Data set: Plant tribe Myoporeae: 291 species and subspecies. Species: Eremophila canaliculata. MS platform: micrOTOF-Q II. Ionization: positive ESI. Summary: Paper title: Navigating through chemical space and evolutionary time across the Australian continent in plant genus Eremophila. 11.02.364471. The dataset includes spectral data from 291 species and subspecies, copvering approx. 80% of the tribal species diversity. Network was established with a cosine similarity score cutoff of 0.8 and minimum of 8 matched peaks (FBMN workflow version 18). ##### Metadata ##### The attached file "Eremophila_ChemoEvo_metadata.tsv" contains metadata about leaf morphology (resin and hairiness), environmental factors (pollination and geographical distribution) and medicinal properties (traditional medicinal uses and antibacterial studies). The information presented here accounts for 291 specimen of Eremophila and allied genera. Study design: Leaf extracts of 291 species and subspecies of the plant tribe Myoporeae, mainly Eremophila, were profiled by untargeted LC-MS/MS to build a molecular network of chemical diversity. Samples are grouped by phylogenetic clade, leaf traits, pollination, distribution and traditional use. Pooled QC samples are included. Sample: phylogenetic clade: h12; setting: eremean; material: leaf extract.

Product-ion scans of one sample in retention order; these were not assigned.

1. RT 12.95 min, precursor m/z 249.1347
79.054 (5), 83.049 (42), 93.072 (6), 95.012 (100), 119.085 (8), 121.101 (10), 129.069 (6), 147.081 (28), 147.115 (6), 148.089 (5)

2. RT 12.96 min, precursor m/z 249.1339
79.052 (6), 83.049 (43), 91.053 (7), 95.012 (100), 119.083 (6), 121.102 (11), 147.081 (20), 148.082 (4)

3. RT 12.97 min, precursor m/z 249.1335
79.054 (5), 81.071 (5), 83.049 (33), 95.012 (100), 96.016 (8), 97.067 (4), 119.086 (9), 147.079 (26)

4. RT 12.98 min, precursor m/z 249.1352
79.053 (9), 83.050 (35), 95.013 (100), 96.015 (8), 119.087 (8), 121.100 (8), 129.067 (4), 147.081 (20)

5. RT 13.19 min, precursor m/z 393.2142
95.048 (9), 109.105 (5), 133.097 (9), 191.143 (15), 201.129 (14), 219.140 (14), 297.170 (6), 315.194 (5), 376.257 (100), 377.264 (16)

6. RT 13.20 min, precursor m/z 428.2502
95.048 (55), 113.094 (61), 175.147 (40), 191.144 (94), 201.127 (96), 219.138 (48), 237.150 (37), 297.174 (100), 315.198 (59), 375.217 (49)

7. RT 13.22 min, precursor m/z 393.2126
95.047 (42), 133.100 (34), 175.148 (20), 191.142 (57), 201.127 (42), 203.143 (17), 219.138 (39), 297.165 (23), 376.258 (100), 377.263 (40)

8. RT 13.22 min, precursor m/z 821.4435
113.096 (19), 297.175 (32), 309.163 (15), 315.187 (26), 333.208 (28), 357.201 (14), 375.215 (100), 376.220 (32), 393.224 (53), 394.224 (17)

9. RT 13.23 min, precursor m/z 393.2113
95.049 (42), 119.085 (30), 133.101 (29), 175.150 (33), 191.143 (88), 201.127 (41), 219.139 (38), 297.174 (40), 376.258 (100), 377.259 (27)

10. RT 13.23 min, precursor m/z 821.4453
113.096 (25), 297.176 (34), 309.167 (18), 315.189 (22), 333.205 (17), 357.206 (26), 375.215 (100), 376.215 (26), 393.226 (43), 394.230 (12)

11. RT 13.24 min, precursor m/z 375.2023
67.054 (19), 83.049 (61), 95.049 (100), 95.086 (14), 133.101 (10), 175.147 (15), 191.144 (19), 193.162 (13), 201.126 (47), 315.195 (28)

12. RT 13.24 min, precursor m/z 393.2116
95.050 (63), 119.085 (26), 133.101 (36), 175.153 (24), 191.143 (69), 201.128 (60), 219.139 (44), 297.172 (55), 376.259 (100), 377.266 (41)

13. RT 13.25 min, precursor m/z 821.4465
113.096 (15), 297.172 (40), 309.172 (19), 315.195 (28), 333.202 (24), 357.206 (21), 375.216 (100), 376.220 (27), 393.223 (60), 394.232 (14)

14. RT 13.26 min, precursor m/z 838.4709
297.174 (19), 315.186 (17), 333.206 (20), 375.216 (64), 393.225 (100), 394.228 (19), 411.236 (87), 412.237 (23), 428.263 (46), 429.265 (15)

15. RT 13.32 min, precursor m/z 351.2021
69.069 (70), 109.100 (100), 159.118 (40), 177.093 (35), 191.104 (65), 203.105 (36), 217.120 (64), 221.117 (65), 235.135 (53), 259.169 (47)

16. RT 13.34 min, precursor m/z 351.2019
69.069 (91), 109.103 (100), 177.090 (55), 191.106 (85), 203.105 (51), 205.122 (60), 217.128 (39), 221.116 (74), 235.132 (58), 259.173 (69)

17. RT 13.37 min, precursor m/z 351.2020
69.070 (73), 109.101 (100), 177.090 (49), 191.105 (67), 203.106 (40), 205.124 (39), 217.122 (44), 221.116 (56), 235.132 (50), 259.168 (56)

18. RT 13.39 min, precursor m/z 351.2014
69.070 (57), 109.101 (100), 177.092 (38), 191.109 (63), 203.105 (53), 205.121 (54), 217.126 (40), 221.115 (58), 259.170 (53), 277.177 (38)

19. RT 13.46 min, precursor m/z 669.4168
175.074 (14), 187.078 (11), 205.083 (11), 207.100 (11), 243.140 (15), 273.186 (47), 299.200 (84), 300.201 (18), 317.211 (100), 318.216 (28)

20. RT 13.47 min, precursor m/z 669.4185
175.075 (16), 189.093 (8), 205.084 (10), 243.139 (13), 273.186 (49), 299.201 (78), 300.202 (18), 317.210 (100), 318.216 (19), 335.220 (8)

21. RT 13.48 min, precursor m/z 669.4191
175.075 (15), 189.089 (9), 205.085 (12), 243.139 (14), 273.184 (46), 274.188 (9), 299.200 (67), 300.205 (15), 317.209 (100), 318.212 (22)

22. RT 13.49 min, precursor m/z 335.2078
69.069 (53), 157.067 (99), 163.074 (62), 175.077 (84), 187.076 (68), 189.090 (87), 201.090 (49), 217.122 (67), 243.137 (77), 273.185 (100)

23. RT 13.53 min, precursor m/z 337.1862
69.069 (32), 109.100 (100), 157.063 (42), 163.074 (36), 175.075 (35), 177.087 (29), 217.121 (47), 243.138 (27), 259.169 (37), 273.187 (45)

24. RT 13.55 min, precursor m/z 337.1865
69.069 (48), 109.101 (100), 145.099 (21), 157.097 (27), 189.091 (31), 203.106 (28), 217.120 (32), 259.171 (48), 273.185 (24), 277.177 (29)

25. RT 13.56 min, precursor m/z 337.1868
69.069 (33), 109.101 (100), 145.100 (19), 163.076 (26), 177.092 (20), 191.106 (24), 203.106 (38), 217.122 (34), 259.172 (42), 277.183 (27)

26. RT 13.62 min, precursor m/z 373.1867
201.089 (19), 209.093 (17), 211.114 (31), 227.107 (100), 229.120 (19), 257.114 (21), 265.158 (89), 283.168 (55), 284.173 (20), 313.177 (22)

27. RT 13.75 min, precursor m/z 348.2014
107.083 (9), 121.102 (7), 153.053 (9), 209.091 (7), 229.126 (7), 285.189 (52), 286.205 (11), 313.179 (100), 314.183 (18), 331.185 (15)

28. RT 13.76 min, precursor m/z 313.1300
69.069 (26), 173.061 (26), 201.091 (30), 217.050 (100), 218.051 (25), 227.070 (22), 229.081 (19), 231.066 (38), 253.119 (19), 257.079 (30)

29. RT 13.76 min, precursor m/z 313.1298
69.069 (41), 95.083 (24), 173.061 (40), 201.089 (29), 213.056 (51), 217.049 (100), 227.063 (24), 243.067 (28), 253.120 (37), 257.078 (47)

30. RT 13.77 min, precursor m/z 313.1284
69.069 (25), 83.011 (23), 159.042 (29), 173.062 (29), 201.088 (33), 213.053 (26), 217.051 (100), 231.068 (39), 239.068 (28), 253.122 (21)

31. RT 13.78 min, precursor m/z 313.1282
69.070 (38), 95.085 (27), 173.057 (51), 203.070 (20), 213.055 (23), 217.048 (100), 231.060 (39), 239.070 (22), 243.064 (51), 257.079 (31)

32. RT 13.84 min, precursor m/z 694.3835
91.041 (9), 123.119 (9), 145.050 (9), 163.061 (32), 243.215 (21), 261.220 (73), 262.224 (10), 335.256 (12), 353.269 (100), 354.268 (19)

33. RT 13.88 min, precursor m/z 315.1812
195.115 (21), 213.125 (25), 223.111 (33), 229.123 (38), 241.123 (85), 242.126 (44), 259.134 (38), 260.140 (100), 261.148 (23), 297.184 (18)

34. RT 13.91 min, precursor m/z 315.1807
211.110 (19), 223.111 (44), 229.120 (33), 241.122 (66), 242.128 (33), 255.137 (16), 259.133 (46), 260.140 (100), 261.145 (20), 273.147 (16)

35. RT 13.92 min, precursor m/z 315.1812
211.112 (17), 213.126 (16), 223.112 (36), 227.106 (16), 229.122 (28), 241.121 (72), 242.129 (35), 259.133 (42), 260.140 (100), 261.145 (17)

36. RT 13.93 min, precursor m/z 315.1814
211.110 (17), 223.112 (40), 227.107 (15), 229.122 (26), 241.121 (69), 242.128 (33), 259.133 (44), 260.140 (100), 261.144 (19), 297.183 (18)

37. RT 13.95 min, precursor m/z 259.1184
180.091 (22), 195.119 (43), 208.088 (20), 211.108 (49), 213.125 (100), 214.126 (22), 223.111 (81), 226.101 (20), 229.120 (24), 241.128 (20)

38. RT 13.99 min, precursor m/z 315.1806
211.112 (19), 213.127 (18), 223.112 (35), 229.122 (32), 241.121 (74), 242.128 (36), 259.133 (39), 260.140 (100), 261.145 (19), 297.185 (19)

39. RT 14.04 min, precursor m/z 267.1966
155.084 (31), 156.086 (14), 169.101 (100), 170.102 (18), 171.114 (12), 183.115 (32), 197.135 (35), 211.149 (59), 212.152 (23), 225.164 (21)

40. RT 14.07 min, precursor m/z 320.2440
145.103 (22), 157.101 (22), 159.116 (38), 169.100 (54), 183.118 (23), 197.129 (25), 211.149 (100), 212.149 (27), 225.164 (14), 267.212 (21)

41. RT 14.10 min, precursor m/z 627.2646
111.116 (39), 177.091 (27), 178.093 (36), 245.162 (40), 315.193 (100), 325.202 (34), 371.193 (27)

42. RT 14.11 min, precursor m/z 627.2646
229.155 (71), 245.147 (69), 259.140 (100), 273.134 (96), 315.195 (75)

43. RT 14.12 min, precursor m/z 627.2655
213.170 (32), 277.142 (40), 305.166 (28), 313.177 (36), 315.193 (100), 315.238 (31), 585.274 (29)

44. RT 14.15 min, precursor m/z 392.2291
69.069 (46), 175.078 (25), 187.076 (64), 187.110 (59), 189.092 (23), 215.108 (100), 223.110 (29), 241.121 (45), 297.186 (36), 376.257 (58)

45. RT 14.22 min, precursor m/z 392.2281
69.071 (32), 109.103 (22), 187.074 (42), 187.110 (48), 189.091 (24), 201.096 (22), 215.106 (100), 241.123 (41), 297.183 (30), 376.261 (56)

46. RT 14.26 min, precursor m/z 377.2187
137.058 (20), 175.075 (60), 187.075 (33), 189.090 (32), 203.106 (22), 215.111 (29), 243.136 (23), 259.172 (44), 299.202 (100), 317.211 (21)

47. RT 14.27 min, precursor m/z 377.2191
157.064 (34), 175.075 (48), 187.075 (30), 189.094 (32), 215.104 (29), 243.138 (31), 259.170 (39), 299.202 (100), 300.208 (30), 317.208 (25)

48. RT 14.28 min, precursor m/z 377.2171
123.120 (21), 175.076 (47), 187.076 (27), 189.091 (35), 203.106 (21), 215.104 (26), 243.138 (35), 259.169 (27), 299.199 (100), 300.200 (26)

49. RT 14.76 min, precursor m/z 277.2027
67.053 (24), 79.054 (69), 81.073 (17), 91.054 (23), 93.071 (100), 95.084 (14), 107.085 (62), 121.100 (21), 135.118 (23), 149.131 (12)

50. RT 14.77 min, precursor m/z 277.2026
67.055 (17), 77.039 (20), 79.054 (74), 81.071 (39), 91.053 (36), 93.071 (100), 95.085 (46), 107.088 (65), 121.101 (39), 135.118 (41)

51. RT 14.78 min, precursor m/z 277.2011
67.054 (18), 79.053 (49), 81.069 (25), 91.056 (18), 93.069 (100), 95.085 (19), 107.085 (30), 121.100 (29), 133.100 (12), 135.115 (19)

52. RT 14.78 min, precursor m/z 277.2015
67.056 (19), 79.054 (67), 81.070 (33), 91.053 (30), 93.070 (100), 105.069 (19), 107.084 (42), 109.103 (17), 121.102 (32), 135.118 (26)

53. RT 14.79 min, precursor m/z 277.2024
77.038 (14), 79.053 (73), 81.068 (41), 91.054 (27), 93.070 (100), 95.085 (21), 107.085 (38), 119.086 (15), 121.101 (34), 135.118 (24)

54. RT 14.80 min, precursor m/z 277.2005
67.054 (22), 69.070 (15), 79.054 (65), 81.069 (26), 91.053 (36), 93.070 (100), 95.085 (23), 107.084 (47), 121.100 (23), 135.118 (15)

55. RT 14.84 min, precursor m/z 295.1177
107.084 (53), 158.097 (59), 201.089 (54), 213.089 (97), 226.094 (49), 241.135 (74), 249.134 (54), 252.070 (60), 265.093 (68), 280.108 (100)

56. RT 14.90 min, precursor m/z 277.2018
67.053 (17), 77.039 (20), 79.054 (81), 81.069 (47), 91.054 (49), 93.071 (100), 95.087 (31), 107.086 (50), 121.104 (30), 135.116 (26)

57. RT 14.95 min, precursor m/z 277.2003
67.053 (27), 79.054 (69), 81.070 (22), 91.055 (30), 93.070 (100), 95.084 (20), 105.069 (20), 107.086 (58), 121.100 (23), 135.115 (26)

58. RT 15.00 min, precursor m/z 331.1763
69.069 (52), 109.102 (60), 161.058 (73), 175.075 (63), 187.076 (53), 201.092 (57), 239.107 (100), 265.159 (54), 295.172 (61), 313.182 (65)

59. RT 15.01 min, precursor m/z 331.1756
69.069 (53), 109.101 (46), 139.112 (54), 161.061 (61), 175.074 (47), 187.074 (59), 201.092 (53), 239.106 (100), 295.168 (57), 313.184 (56)

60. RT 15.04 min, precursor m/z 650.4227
123.115 (5), 175.075 (8), 189.090 (6), 207.097 (4), 243.137 (17), 261.147 (5), 299.200 (88), 300.204 (19), 317.210 (100), 318.214 (21)

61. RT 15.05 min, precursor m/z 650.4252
175.075 (8), 189.090 (6), 207.101 (7), 243.137 (16), 261.146 (7), 299.200 (90), 300.204 (22), 317.212 (100), 318.214 (24)

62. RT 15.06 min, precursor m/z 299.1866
81.070 (34), 149.060 (28), 161.059 (52), 161.094 (34), 187.075 (41), 189.090 (89), 201.088 (39), 215.105 (36), 229.118 (30), 243.137 (100)

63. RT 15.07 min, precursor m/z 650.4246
175.076 (6), 189.090 (5), 229.120 (4), 243.138 (15), 261.149 (5), 299.200 (100), 300.205 (19), 317.211 (97), 318.216 (23)

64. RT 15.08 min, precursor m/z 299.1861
69.070 (33), 81.070 (35), 149.060 (36), 161.058 (82), 161.094 (51), 187.075 (36), 189.091 (100), 201.091 (44), 215.109 (36), 243.138 (100)

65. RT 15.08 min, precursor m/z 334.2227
69.069 (90), 137.059 (44), 157.065 (100), 171.081 (59), 175.076 (37), 177.089 (42), 187.077 (38), 189.090 (70), 201.091 (90), 243.138 (70)

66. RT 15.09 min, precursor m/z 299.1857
69.070 (29), 81.069 (33), 149.060 (42), 161.060 (72), 161.095 (43), 187.074 (33), 189.090 (100), 201.091 (41), 215.107 (35), 243.138 (99)

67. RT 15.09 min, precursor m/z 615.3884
109.100 (7), 161.057 (6), 189.091 (21), 203.107 (13), 243.134 (13), 257.151 (12), 299.200 (100), 300.203 (19), 315.193 (11), 317.207 (12)

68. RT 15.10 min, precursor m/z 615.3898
109.101 (8), 189.091 (23), 203.103 (9), 243.138 (16), 257.156 (12), 297.185 (8), 299.202 (100), 300.200 (23), 315.194 (11), 317.212 (13)

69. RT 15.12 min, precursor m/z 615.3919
109.101 (11), 175.074 (8), 189.091 (21), 191.111 (6), 203.105 (9), 243.136 (17), 299.202 (100), 300.206 (24), 315.197 (12), 317.206 (9)

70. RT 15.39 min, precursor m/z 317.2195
69.069 (72), 157.062 (73), 171.081 (40), 175.073 (60), 177.091 (45), 189.090 (100), 201.092 (48), 229.123 (49), 243.138 (100), 299.200 (60)

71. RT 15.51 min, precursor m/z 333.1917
69.069 (31), 159.079 (17), 187.073 (22), 193.087 (14), 205.085 (100), 206.088 (18), 223.097 (60), 285.185 (31), 297.186 (15), 315.194 (36)

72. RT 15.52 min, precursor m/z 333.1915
69.069 (40), 159.080 (27), 173.058 (22), 187.079 (34), 205.086 (100), 221.081 (15), 223.097 (75), 231.097 (15), 285.181 (39), 315.192 (23)

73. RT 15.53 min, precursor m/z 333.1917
69.070 (36), 159.079 (26), 173.059 (21), 187.072 (41), 193.090 (15), 205.086 (100), 206.088 (17), 223.096 (73), 285.185 (43), 315.195 (19)

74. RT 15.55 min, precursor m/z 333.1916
69.069 (37), 173.061 (20), 187.076 (30), 191.069 (20), 205.087 (100), 206.092 (21), 223.095 (83), 285.186 (55), 297.182 (21), 315.194 (33)

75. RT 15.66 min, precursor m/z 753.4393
175.074 (11), 205.089 (11), 273.187 (51), 274.189 (8), 299.201 (100), 300.205 (22), 317.209 (96), 318.216 (17), 359.225 (36), 360.226 (9)

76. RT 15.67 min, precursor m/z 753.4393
175.074 (12), 243.138 (14), 273.184 (55), 274.187 (12), 299.201 (100), 300.202 (22), 317.213 (89), 318.212 (25), 359.222 (45), 360.218 (10)

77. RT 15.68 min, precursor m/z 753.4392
175.074 (6), 205.085 (9), 273.187 (54), 274.190 (10), 299.200 (100), 300.205 (13), 317.209 (98), 318.216 (21), 359.223 (33), 360.230 (7)

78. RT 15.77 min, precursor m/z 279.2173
67.055 (52), 79.055 (12), 81.070 (98), 93.069 (18), 95.085 (100), 96.088 (12), 109.100 (27), 121.106 (8), 131.083 (8), 137.131 (11)

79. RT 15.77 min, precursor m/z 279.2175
65.041 (15), 67.055 (94), 79.054 (15), 81.070 (81), 95.085 (100), 107.084 (16), 109.101 (42), 119.084 (14), 121.101 (15), 123.117 (15)

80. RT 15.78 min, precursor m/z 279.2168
67.056 (69), 79.054 (12), 81.070 (100), 82.072 (17), 93.070 (17), 94.078 (10), 95.085 (85), 109.100 (29), 119.087 (13), 123.117 (11)

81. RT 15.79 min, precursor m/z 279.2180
67.053 (100), 79.052 (7), 81.069 (100), 82.074 (10), 93.069 (15), 95.086 (82), 109.068 (7), 109.100 (32), 135.116 (13), 147.119 (8)

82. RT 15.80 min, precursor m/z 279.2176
67.055 (87), 69.070 (10), 79.054 (21), 81.070 (90), 93.070 (16), 95.085 (100), 107.088 (19), 109.099 (29), 119.087 (10), 121.099 (12)

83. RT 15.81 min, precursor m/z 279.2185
67.054 (61), 69.068 (8), 79.055 (21), 81.070 (100), 93.070 (10), 95.086 (71), 107.083 (8), 109.103 (19), 121.107 (8), 131.080 (10)

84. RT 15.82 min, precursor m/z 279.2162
67.053 (71), 69.070 (11), 79.053 (14), 81.070 (100), 93.071 (8), 95.085 (54), 107.086 (8), 109.104 (13), 123.117 (9), 137.133 (10)

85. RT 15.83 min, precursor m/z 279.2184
67.054 (76), 79.056 (10), 81.070 (87), 83.086 (9), 93.072 (16), 95.085 (100), 96.088 (11), 107.087 (9), 109.101 (31), 121.097 (9)

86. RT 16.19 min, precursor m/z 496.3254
104.108 (82), 105.118 (6), 122.114 (6), 125.000 (6), 184.073 (100), 185.073 (11), 313.280 (7), 440.357 (5), 478.323 (10)

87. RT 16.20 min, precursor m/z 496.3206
86.095 (7), 104.106 (76), 105.106 (5), 184.072 (100), 185.076 (9), 313.272 (7), 478.346 (6)

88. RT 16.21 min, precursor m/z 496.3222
104.107 (76), 105.106 (5), 125.002 (5), 184.072 (100), 185.081 (5), 478.324 (5)

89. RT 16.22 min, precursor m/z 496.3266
86.099 (7), 104.107 (98), 125.000 (6), 184.074 (100), 185.072 (7), 191.095 (7), 313.270 (7), 478.334 (16)

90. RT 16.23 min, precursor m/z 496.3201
104.107 (83), 184.073 (100), 185.075 (7), 186.085 (6), 258.108 (9), 313.266 (4), 466.435 (4), 478.325 (5)

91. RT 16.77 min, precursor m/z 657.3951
339.193 (100), 340.196 (26), 341.210 (58), 342.212 (6), 357.196 (9), 358.201 (8), 496.832 (7), 497.308 (20), 497.818 (13), 498.312 (10)

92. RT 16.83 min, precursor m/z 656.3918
337.175 (11), 339.192 (100), 340.202 (11), 341.203 (22), 357.201 (9), 358.196 (5), 496.298 (10), 496.801 (7), 497.308 (21), 497.810 (12)

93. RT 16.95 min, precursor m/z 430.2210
103.039 (5), 121.064 (100), 122.069 (16), 247.167 (4), 310.178 (31), 311.178 (12), 322.173 (5), 413.214 (5)

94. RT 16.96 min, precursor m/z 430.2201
121.065 (100), 122.066 (14), 149.192 (7), 310.177 (49), 310.304 (5), 311.176 (14), 311.253 (8)

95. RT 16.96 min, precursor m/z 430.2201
93.084 (6), 121.064 (100), 122.067 (7), 258.189 (5), 310.177 (38), 311.177 (8), 323.194 (6)

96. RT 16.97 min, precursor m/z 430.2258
77.038 (6), 93.071 (7), 103.054 (6), 121.066 (100), 122.069 (17), 310.179 (58), 311.176 (8), 311.257 (6)

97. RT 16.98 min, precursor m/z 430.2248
77.045 (5), 103.059 (6), 121.065 (100), 122.067 (6), 310.177 (39), 311.076 (6), 311.184 (14), 363.171 (9)

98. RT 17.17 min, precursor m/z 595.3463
245.153 (100), 246.155 (15), 263.166 (5), 297.181 (16), 298.197 (5), 315.197 (15), 316.203 (5)

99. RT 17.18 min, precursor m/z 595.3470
245.154 (100), 246.153 (21), 261.148 (4), 263.170 (4), 264.175 (4), 297.184 (26), 298.187 (4), 315.192 (19), 316.195 (9)

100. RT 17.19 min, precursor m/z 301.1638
121.099 (20), 147.079 (25), 159.083 (33), 161.096 (100), 173.097 (54), 175.114 (48), 201.093 (22), 215.144 (18), 229.119 (31), 229.159 (20)
